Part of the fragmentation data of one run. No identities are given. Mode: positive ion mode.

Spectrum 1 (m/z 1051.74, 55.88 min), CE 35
strong (>30%): 984.8835 1013.9075
medium (5-30%): 823.4740 988.1028 744.4485 882.9226

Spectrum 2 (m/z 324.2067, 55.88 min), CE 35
strong (>30%): 268.1711
weak (<5%): 212.1609

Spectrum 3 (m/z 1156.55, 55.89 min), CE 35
strong (>30%): 1131.0156 1128.5295 1064.0396 1135.1843 1136.6348 1123.8245 982.9581 1124.6602
medium (5-30%): 1116.9252 1120.5479

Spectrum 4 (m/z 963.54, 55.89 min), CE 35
strong (>30%): 920.0043 933.9999 931.6315 882.7970 742.5688 941.1213 737.5552
medium (5-30%): 783.4594 925.2172 875.6083

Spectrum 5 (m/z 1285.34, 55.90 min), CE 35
strong (>30%): 1243.2131 1210.8129 1171.9773 1261.4468 1240.9277 1236.6116 1067.1410 1094.6941
medium (5-30%): 742.6320 1208.9324

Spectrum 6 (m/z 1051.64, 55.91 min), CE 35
strong (>30%): 840.7938 967.9579
medium (5-30%): 938.4559 956.9557 1032.7964 948.8701

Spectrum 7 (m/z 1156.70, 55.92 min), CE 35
strong (>30%): 1008.0608 988.8555
medium (5-30%): 682.7100

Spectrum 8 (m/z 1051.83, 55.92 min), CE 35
strong (>30%): 1037.6707 771.6714 974.5952 959.0046
medium (5-30%): 1011.5415 840.0665 796.2034 454.7619 1013.7148

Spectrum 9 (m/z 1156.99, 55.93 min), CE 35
strong (>30%): 1131.6008
medium (5-30%): 1026.9065 394.2231 1101.1897 1096.0563 1108.3096 1134.0870 702.5078 1094.7234 1100.0837

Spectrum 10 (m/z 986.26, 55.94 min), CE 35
strong (>30%): 789.4078 742.6407 430.3928 702.6101 740.6157 710.9874
medium (5-30%): 436.2630 587.8258 847.5643

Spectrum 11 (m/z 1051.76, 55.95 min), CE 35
strong (>30%): 999.4673 840.6904 1028.6389 743.6446 1015.8274
medium (5-30%): 971.1366 984.5137

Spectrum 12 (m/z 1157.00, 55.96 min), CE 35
strong (>30%): 1072.3390 1110.6394 1134.8152 1060.8870 978.0013 1098.1144 512.4406
medium (5-30%): 1034.4194 1089.5117 1057.7090

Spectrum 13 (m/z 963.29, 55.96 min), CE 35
strong (>30%): 933.9432 905.9251 871.9308 923.1785 753.9597 933.0287 610.3316 944.7077
medium (5-30%): 900.3233 830.4915

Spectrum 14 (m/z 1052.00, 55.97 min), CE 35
strong (>30%): 899.3989 745.1357
medium (5-30%): 1016.5090 696.3871

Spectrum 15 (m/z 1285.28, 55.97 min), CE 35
strong (>30%): 1269.0947 1237.4320 1207.7882 986.3369 1264.6815 1196.6753 512.5165 1132.0273
medium (5-30%): 1099.8477 900.5424

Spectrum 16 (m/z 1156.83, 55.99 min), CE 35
strong (>30%): 1130.2090 1133.2654 1016.4351 1121.8724 1048.9901 1120.4352
medium (5-30%): 1067.7852 1109.8860 820.7058 1075.1588

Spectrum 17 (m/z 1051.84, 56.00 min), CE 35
strong (>30%): 982.8168 968.3286 916.2882 1029.9565 1022.9065
medium (5-30%): 947.5555 988.7068 640.2232

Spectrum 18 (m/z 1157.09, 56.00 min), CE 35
strong (>30%): 1123.9196 1131.6411 1135.1072 1084.5071
medium (5-30%): 898.6394 633.0829 1133.0392 1042.5280 1034.6636 624.4966

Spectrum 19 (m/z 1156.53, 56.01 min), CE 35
strong (>30%): 1134.8879 1107.7780 1084.3091 1105.1421 1134.2343 1036.9403 841.7894 616.3859
medium (5-30%): 1027.8077 1101.3730

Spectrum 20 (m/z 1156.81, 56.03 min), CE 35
strong (>30%): 1069.7202 793.4695
medium (5-30%): 692.7767 1134.8042

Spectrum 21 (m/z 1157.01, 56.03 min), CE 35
strong (>30%): 1127.7753 917.9366 985.0011 1094.8821 898.7882 1117.1599 1138.6218 883.8999
medium (5-30%): 1135.1776 956.8259

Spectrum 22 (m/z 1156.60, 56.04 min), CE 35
strong (>30%): 564.3515 682.4670 1047.7654 1119.8701 693.8954 989.6927 813.1149
medium (5-30%): 1043.1968 1138.9886 946.8373

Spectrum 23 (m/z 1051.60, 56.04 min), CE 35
strong (>30%): 286.3086 985.2001 964.0425
medium (5-30%): 1011.2396 987.7397 1033.0642 1035.1130

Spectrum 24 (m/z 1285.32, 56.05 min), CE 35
strong (>30%): 1245.6182 1195.9238 1261.1057 1250.3628 1256.1704 1196.7839 1240.7113 1132.6024 489.5065 1091.0269

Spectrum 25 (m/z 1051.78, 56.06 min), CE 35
strong (>30%): 969.3762
medium (5-30%): 1025.9037 437.1725

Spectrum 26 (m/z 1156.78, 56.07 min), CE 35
strong (>30%): 973.8038 1080.9453 682.5067 1087.2159
medium (5-30%): 1060.0986 1097.0983 1089.0527 732.4153 859.5959 454.2474

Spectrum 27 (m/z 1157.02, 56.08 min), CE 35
strong (>30%): 742.5769 494.7412 1077.0996 953.6140 888.6436 898.4181 445.7756 1132.7800

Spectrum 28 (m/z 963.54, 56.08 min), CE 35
strong (>30%): 934.0799 900.4100 919.4941
medium (5-30%): 905.8100 862.5739 913.2039 797.3081 895.5453 742.2285 938.6453

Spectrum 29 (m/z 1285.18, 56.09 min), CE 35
strong (>30%): 1242.8083 1180.0012 1192.9402 1151.9156 986.0565 1196.4285 1147.8560 1131.1462
medium (5-30%): 1241.5974 958.6603

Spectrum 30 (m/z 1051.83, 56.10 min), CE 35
strong (>30%): 1024.1849
medium (5-30%): 693.5675 987.6581 841.6370 629.3588 773.7556 440.2137 907.5474
weak (<5%): 1021.9323 908.7972

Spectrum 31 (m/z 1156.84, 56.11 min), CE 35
strong (>30%): 1093.7537
medium (5-30%): 1033.6917 672.4031 639.0872 993.4751 894.7078 852.9938 990.1536 1034.8309 1097.7570

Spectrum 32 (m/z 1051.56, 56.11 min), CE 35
strong (>30%): 1007.4163 841.4099 821.5516 385.3246
medium (5-30%): 1033.6675 966.6814 1005.2333 597.4272

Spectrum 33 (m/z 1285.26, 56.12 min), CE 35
strong (>30%): 1202.0366 930.7231 873.4969 918.2781 633.1398 985.6550 1064.1248 1253.2932 1196.1248 1132.3043

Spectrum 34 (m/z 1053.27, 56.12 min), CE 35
strong (>30%): 735.5043
medium (5-30%): 855.0416 912.2067 807.4248 947.8225 1006.0990 736.8542 887.4771 788.2551 859.5060

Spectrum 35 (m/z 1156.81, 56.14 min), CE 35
strong (>30%): 668.5382 881.4849

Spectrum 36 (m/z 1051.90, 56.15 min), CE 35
strong (>30%): 1028.0336 1020.6877
medium (5-30%): 1019.3625 986.6526 922.0859 780.0337 1006.1890 896.5251 578.1263
weak (<5%): 962.8771

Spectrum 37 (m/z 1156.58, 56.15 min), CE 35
strong (>30%): 1058.7704 1085.3188 840.8929 1137.8534 1059.5709 1139.1157
medium (5-30%): 1070.0681 709.5540 875.2960 592.2971

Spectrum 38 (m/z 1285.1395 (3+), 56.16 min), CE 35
strong (>30%): 1971.3015 1986.1576 1994.3097 1991.8376 1947.1809
medium (5-30%): 1988.6896 1857.1266 1978.0940 1914.6571 1913.7039

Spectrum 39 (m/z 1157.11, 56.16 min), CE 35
strong (>30%): 1081.3560 1094.0714 1110.1746 956.9152 1035.5912 743.2846
medium (5-30%): 667.4368 941.8669 1042.9075 1087.8455

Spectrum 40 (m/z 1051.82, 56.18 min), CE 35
strong (>30%): 1034.8936 965.4603 1006.3589 990.5872 591.9779 1033.7793 864.4175

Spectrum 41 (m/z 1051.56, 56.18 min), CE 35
strong (>30%): 870.8938 870.1249 834.7330 1003.0037
medium (5-30%): 643.2991

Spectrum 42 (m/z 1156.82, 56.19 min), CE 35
strong (>30%): 1033.4016 1120.2087 1065.1721 682.7410 984.0425 932.8571 845.1799 634.4717
medium (5-30%): 998.9475 1085.9066

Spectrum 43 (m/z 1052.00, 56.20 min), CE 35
strong (>30%): 752.5360 1020.4402 911.2303 991.5380 865.5692 512.3010
medium (5-30%): 987.7576 732.4648

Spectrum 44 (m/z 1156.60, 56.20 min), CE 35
strong (>30%): 1132.2283
medium (5-30%): 1084.7186 1097.6932 842.4718 841.7070 968.2812 908.6587 1007.7695 840.6504 1085.5472

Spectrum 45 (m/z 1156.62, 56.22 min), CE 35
strong (>30%): 1052.9631 1101.9180 983.1614 1134.2322 686.5967 889.7417 413.3488
medium (5-30%): 583.6313 626.7590 953.7783

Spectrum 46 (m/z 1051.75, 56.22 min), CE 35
strong (>30%): 985.7760 1033.3269 597.1752 775.9895 642.7413 453.1714
medium (5-30%): 912.1160 1043.2632 1041.6997

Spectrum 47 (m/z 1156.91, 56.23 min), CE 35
strong (>30%): 1094.9946 1007.8645 841.3271 1119.7791 742.4734 598.4813
medium (5-30%): 617.3483 881.2808 789.6261 995.4890

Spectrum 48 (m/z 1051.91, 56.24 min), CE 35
strong (>30%): 974.4857
medium (5-30%): 732.5113 970.6760 597.3773 512.4239 1034.3435 991.4788
weak (<5%): 1031.6315 376.0660 633.3475

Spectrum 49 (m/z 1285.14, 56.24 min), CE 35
strong (>30%): 1195.7904 1173.7865 465.4038 1187.6544 1152.2092 1264.7124 901.1426 1027.9377 1245.6520
medium (5-30%): 827.6543

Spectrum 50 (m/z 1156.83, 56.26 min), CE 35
strong (>30%): 965.6792 1110.2452 1114.3225 1126.9540 841.5601 1007.0083
medium (5-30%): 1102.7435 951.7900 1134.2238 880.0492

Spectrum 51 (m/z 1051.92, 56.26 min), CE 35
strong (>30%): 984.1129 691.3871 1005.3621 697.6497
medium (5-30%): 543.2791

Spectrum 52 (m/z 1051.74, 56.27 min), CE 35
strong (>30%): 584.8977 721.5959 625.5406 490.1947 843.6360 806.8541 1015.2015
medium (5-30%): 901.4788 429.2977 644.6956

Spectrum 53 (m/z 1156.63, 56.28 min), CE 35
strong (>30%): 1097.8704 1071.5315 1096.6133
medium (5-30%): 472.5311 990.1025 1032.1653 1021.9788 1138.1528 668.5770
weak (<5%): 847.6265

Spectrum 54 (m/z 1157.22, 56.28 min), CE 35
strong (>30%): 1110.8544 1028.3082 1122.5839 1030.4271 1080.1625 881.7770
medium (5-30%): 1036.2996 1094.5536 715.7809 954.7516

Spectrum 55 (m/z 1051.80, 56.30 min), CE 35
strong (>30%): 454.8935 974.1642 766.4871 632.8217 387.2649

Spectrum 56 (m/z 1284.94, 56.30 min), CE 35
strong (>30%): 1256.5977 1195.3772 1150.0955 1255.7917 1208.0260 1245.3118 1267.1440 1151.9309 1041.0156 1196.7192

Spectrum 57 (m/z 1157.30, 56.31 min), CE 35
strong (>30%): 1133.8556 1120.9646 731.0801 1118.7930 748.5569 1124.7362
medium (5-30%): 1050.5012 1139.5092 782.3943 742.7032

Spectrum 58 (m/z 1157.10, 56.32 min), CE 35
strong (>30%): 1131.1355 1078.8341 1120.7083 1107.5078 731.6204 978.2072 970.4911 757.9010 1137.1442 826.4973

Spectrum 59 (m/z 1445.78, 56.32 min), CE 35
strong (>30%): 1363.3801 1428.2057 1287.7699 1408.4504 1210.2075 1270.1613 1151.8911 1420.9149 1174.1094 1324.8530

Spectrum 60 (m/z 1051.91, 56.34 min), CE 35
strong (>30%): 1028.7937 827.7274 1030.9386 680.2851 840.7866 992.1874 843.5721
medium (5-30%): 1031.9224 651.9501 1008.7421

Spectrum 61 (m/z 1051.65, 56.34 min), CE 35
strong (>30%): 995.0402
medium (5-30%): 828.5295 1021.3746 939.1017 1033.5443 693.1346

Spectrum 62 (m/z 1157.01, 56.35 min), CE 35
strong (>30%): 1094.0496 1133.4236 1118.7821 1112.2244
medium (5-30%): 1030.5231 1011.4355 742.2695 1053.0300 847.3644 898.5579

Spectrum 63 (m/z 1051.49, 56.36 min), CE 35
strong (>30%): 1037.5231 1027.6211 784.5082
medium (5-30%): 732.5007 963.0829 972.4722 798.5498 937.0045

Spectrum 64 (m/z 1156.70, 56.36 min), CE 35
strong (>30%): 1121.3596 729.0433 1102.4526 1109.3025 1083.8104
medium (5-30%): 1109.9541 1029.4224 1138.3157 1122.1162 1063.5918

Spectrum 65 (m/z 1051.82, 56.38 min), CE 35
strong (>30%): 974.0825 963.3391 971.4833 871.0458
medium (5-30%): 1011.3553 740.5547 975.7993 665.5481 709.3477 946.8684

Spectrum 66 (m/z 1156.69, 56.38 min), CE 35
strong (>30%): 1126.7969 1089.3569 1120.3945 863.5430
medium (5-30%): 902.5902 1019.7520 960.7362 832.5900 1094.8676 732.3174

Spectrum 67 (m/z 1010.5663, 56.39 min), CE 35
strong (>30%): 879.5714 992.3577 878.0927 971.8593
medium (5-30%): 839.3778 906.8607 770.7200 652.7092 847.3568 859.2610

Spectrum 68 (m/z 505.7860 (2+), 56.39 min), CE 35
strong (>30%): 879.5071 545.2346 466.2008
medium (5-30%): 652.5203 440.2243 673.4892 780.2536 786.4644 488.5768 653.5977

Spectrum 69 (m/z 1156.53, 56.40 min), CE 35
strong (>30%): 1077.1638 1023.5494 1084.5558
medium (5-30%): 875.3531 1036.8518 840.7723 847.2133 743.7421 1038.2479 842.7512

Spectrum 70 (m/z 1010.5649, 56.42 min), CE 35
strong (>30%): 879.6194 909.3252 780.6473 550.4146 535.5121 758.2490
medium (5-30%): 880.5327 903.7179 867.1757 991.9211

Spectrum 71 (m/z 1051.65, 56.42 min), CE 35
strong (>30%): 1012.8473 981.6660
medium (5-30%): 1016.3142 641.2927 955.3746 665.0480 1034.1893
weak (<5%): 840.2705 638.6179

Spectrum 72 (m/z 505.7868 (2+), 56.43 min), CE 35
strong (>30%): 879.4061 545.2539
medium (5-30%): 466.2047 652.2986 673.4758 780.3410 359.3842 426.3271 488.6754 527.4271

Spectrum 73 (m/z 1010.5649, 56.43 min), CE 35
strong (>30%): 949.2034 880.8033 856.5000 653.2801 908.1925 444.4958 744.1642 325.7381
medium (5-30%): 830.6976 781.7484

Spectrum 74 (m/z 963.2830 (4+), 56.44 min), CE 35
strong (>30%): 1941.7019 1986.4119 1207.4147 1978.1515 1989.1000 1137.3394 900.3257 933.9781 1958.3680
medium (5-30%): 919.3643

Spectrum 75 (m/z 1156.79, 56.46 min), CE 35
strong (>30%): 1123.6853
medium (5-30%): 1125.3485 486.2831 1137.7289 638.4382

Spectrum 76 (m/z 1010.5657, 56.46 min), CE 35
strong (>30%): 879.4738 967.1594
medium (5-30%): 652.5065 518.8633 710.9763 323.2709 421.1151 495.2843 972.7876

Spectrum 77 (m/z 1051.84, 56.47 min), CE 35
strong (>30%): 401.1687 1033.7906 971.8353 1034.5742 974.2424 953.2769
medium (5-30%): 939.7532 628.3840 1030.6421 776.9548

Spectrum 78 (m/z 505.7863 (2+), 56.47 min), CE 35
strong (>30%): 879.4058 545.2961 466.2543
medium (5-30%): 488.4649 652.3199 440.3641 359.3451 780.3641 673.3746 344.5175

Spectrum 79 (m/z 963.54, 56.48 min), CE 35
strong (>30%): 933.9456
medium (5-30%): 919.5316 900.3853 905.7413 547.9692 927.0596 934.7567 898.7826 742.2518 753.9172

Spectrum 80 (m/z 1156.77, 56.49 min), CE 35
strong (>30%): 1138.7971 1120.0859
medium (5-30%): 623.1437 843.4899 828.7338 1140.0392 554.6225 898.9338 1141.9053
weak (<5%): 726.9698

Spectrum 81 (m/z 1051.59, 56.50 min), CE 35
strong (>30%): 872.4597 788.9995 750.3121
medium (5-30%): 780.0700 757.9120 597.3571 1016.5345 938.8636 1033.5178 1015.8921

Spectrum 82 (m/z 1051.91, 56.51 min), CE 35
strong (>30%): 1028.4027 1023.6804 1032.7300 974.3127 1029.4946 664.5515
medium (5-30%): 992.5619 1030.5902 1042.7838 734.6761

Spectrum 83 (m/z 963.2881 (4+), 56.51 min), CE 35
strong (>30%): 1997.4213 1933.2317 934.0281 900.4479 1949.3118 1137.3781 1207.4562 1036.6794 1957.5803
medium (5-30%): 1984.8547

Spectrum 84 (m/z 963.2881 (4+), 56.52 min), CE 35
strong (>30%): 1946.8085 1207.2273 1137.0935 1917.5809 1999.0745 1976.4044
medium (5-30%): 1932.1063 1913.1101 1929.1096 1318.3151

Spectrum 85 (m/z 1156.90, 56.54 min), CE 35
strong (>30%): 538.4036 1032.1777 646.6020 587.9026 1032.8074 1073.6003 1138.3792
medium (5-30%): 841.6541 739.3651 1064.7986

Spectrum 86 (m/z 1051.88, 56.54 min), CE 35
strong (>30%): 1008.6978 1020.3896 1034.2198
medium (5-30%): 1023.8157 987.3767 1041.2975 1021.2910 1035.0519 1036.4006 805.2344

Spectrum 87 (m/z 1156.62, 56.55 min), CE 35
strong (>30%): 1119.2869 1097.5179 1139.5825 969.5074 1070.5356
medium (5-30%): 1071.5044 838.9636 1117.8467 977.8890 792.1228

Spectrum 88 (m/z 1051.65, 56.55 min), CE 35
strong (>30%): 1007.2305 1020.7837 1020.1160 503.5301 861.0421
medium (5-30%): 668.7045 995.8123

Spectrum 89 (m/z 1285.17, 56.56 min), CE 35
strong (>30%): 1254.4067 1262.8337 1210.2827 1196.3412 1123.5872 1137.0869 1194.8973 1209.4254 1131.6179 1146.8838

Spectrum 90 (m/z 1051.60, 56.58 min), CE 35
strong (>30%): 998.9033
medium (5-30%): 888.0521 1003.9366

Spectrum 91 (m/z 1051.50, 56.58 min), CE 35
strong (>30%): 1019.8964 1005.8186
medium (5-30%): 1032.9172 951.7648 311.8823 840.4875 937.9656 847.3164 819.5695

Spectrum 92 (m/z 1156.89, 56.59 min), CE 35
strong (>30%): 1079.2029 958.4438 630.6492 1094.8994 549.1718 372.3125 948.9430 747.9873 1139.7549
medium (5-30%): 995.3643

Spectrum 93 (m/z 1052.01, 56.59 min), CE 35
strong (>30%): 997.6921 1032.5861 823.6929 1034.6558
medium (5-30%): 924.4581 959.7440 852.7441 1036.2988 1033.5627 1024.6414

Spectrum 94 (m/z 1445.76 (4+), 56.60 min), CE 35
strong (>30%): 1958.1451 1988.5956 1973.3458
medium (5-30%): 1992.2487 1980.8546 1997.7028 1999.8221 1959.1619 1965.2506 1986.0934

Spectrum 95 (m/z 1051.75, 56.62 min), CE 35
strong (>30%): 898.0791 923.1013
medium (5-30%): 735.1491 567.6960

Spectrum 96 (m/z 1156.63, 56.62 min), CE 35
strong (>30%): 1142.4513 979.0204 1097.8005 1133.9863
medium (5-30%): 1145.7134 505.0736 998.2319 1080.5466 751.1006 840.4929

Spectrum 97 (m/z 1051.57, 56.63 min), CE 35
strong (>30%): 951.7441 908.1978 1024.4010
medium (5-30%): 500.5173 660.0254 825.5291 1025.4315 371.6592 839.6653

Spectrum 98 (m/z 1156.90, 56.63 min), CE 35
strong (>30%): 1078.7004 585.2482 1122.5819 1132.8107 351.2301 982.9165 742.6262 376.4319
medium (5-30%): 1034.7046 832.3521

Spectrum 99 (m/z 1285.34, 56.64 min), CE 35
strong (>30%): 1173.5979 1259.1426 1121.9254 1162.2490 1208.3779 743.0389 1151.6803
medium (5-30%): 1141.1597 1144.1693 1097.0321

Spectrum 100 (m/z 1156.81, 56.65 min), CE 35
strong (>30%): 1131.9285 1129.7566 1133.0120
medium (5-30%): 1021.0129 1116.4124 1004.0073 825.9369 1123.9282 1113.4028 673.4645

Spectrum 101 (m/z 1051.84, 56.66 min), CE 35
strong (>30%): 1020.4237 1021.6207
medium (5-30%): 1007.7681 415.2562

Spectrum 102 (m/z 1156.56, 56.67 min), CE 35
strong (>30%): 1113.7612 1134.2374
medium (5-30%): 1045.7008 1120.9448 1119.8003 653.4734 684.6024 1122.3203 738.4963 856.6893

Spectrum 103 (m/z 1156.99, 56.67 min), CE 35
strong (>30%): 719.6066 625.5553 1013.7549 1010.8684 864.4949 716.4903 682.6735 743.3513 960.5740 1115.0203

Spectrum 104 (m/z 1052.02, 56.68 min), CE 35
strong (>30%): 736.9990 900.0288 991.4662 946.6909 305.0631
medium (5-30%): 675.7736

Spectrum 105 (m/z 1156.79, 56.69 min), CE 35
strong (>30%): 413.8923 1014.2118

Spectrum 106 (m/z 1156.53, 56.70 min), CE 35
strong (>30%): 974.3080 1084.1752 1110.1965
medium (5-30%): 432.7361 1138.2985 595.0516 1111.6990 840.3514 960.6633 682.5651

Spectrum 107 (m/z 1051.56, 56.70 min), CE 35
strong (>30%): 982.5649 1029.9906 1002.7416 989.8574 732.0189
medium (5-30%): 984.1914 1034.6448 807.8152 395.2110

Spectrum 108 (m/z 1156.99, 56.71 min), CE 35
strong (>30%): 1133.5413 1072.3019 1064.7974 1099.8159
medium (5-30%): 1134.1891 1092.8015 612.4639 942.8673 1136.3069 625.5142

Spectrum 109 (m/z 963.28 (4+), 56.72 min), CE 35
strong (>30%): 1998.0812 1207.2617 933.8804 1137.1670 1978.4811 1986.2101 985.1743 1994.9861 1958.7489 1897.8959

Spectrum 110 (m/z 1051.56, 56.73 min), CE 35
strong (>30%): 1033.7344 1032.9930 918.8754
medium (5-30%): 840.7714 579.5693 913.5065 846.9919 387.4783 1013.5508

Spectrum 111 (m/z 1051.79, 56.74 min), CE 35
strong (>30%): 1001.4562
medium (5-30%): 731.1891 1029.6309 772.6361 874.0431 406.7010 921.8495 1033.0293
weak (<5%): 823.6189 1018.7434

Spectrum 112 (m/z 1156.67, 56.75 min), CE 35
strong (>30%): 1120.0300 831.5525 1112.9377 1138.7834 1075.3447 1029.8103 714.3630 1139.4178 1007.6663
medium (5-30%): 946.1788

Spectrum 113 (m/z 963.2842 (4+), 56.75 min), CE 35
strong (>30%): 1981.2688 1994.5763 1917.1407 1999.8534
medium (5-30%): 1970.2382 1207.1138 1137.2471 1896.4784 1976.3199 1930.9460

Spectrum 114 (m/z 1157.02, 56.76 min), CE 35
strong (>30%): 1125.6530 1070.2832 1039.1372
medium (5-30%): 648.4065 650.2112 898.5619 672.6697 728.5316 1055.0288 754.6774

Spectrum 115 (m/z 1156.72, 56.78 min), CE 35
strong (>30%): 1122.3940 1092.9653
medium (5-30%): 1076.0312 764.7788 899.5703 1084.5786 427.5212 702.2793 1123.6599 1008.0442

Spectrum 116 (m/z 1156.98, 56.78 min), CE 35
strong (>30%): 1126.7651 984.6425 730.9535 1042.6616 640.3800 672.6185 586.3518 1034.9769 645.6004 1094.6729

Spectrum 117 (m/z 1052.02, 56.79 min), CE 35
strong (>30%): 1037.1128 987.9730 967.1492 896.6624 1040.8716 996.8876 971.7549 966.0240 1027.9915 633.6232

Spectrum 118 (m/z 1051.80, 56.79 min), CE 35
strong (>30%): 983.1899
medium (5-30%): 986.5977 711.8279 967.1609

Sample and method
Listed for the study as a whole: food metagenome, blank sample
Mass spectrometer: LTQ-FT (Thermo Fisher Scientific)
Run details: organism: food metagenome; food: Yogurt
Title: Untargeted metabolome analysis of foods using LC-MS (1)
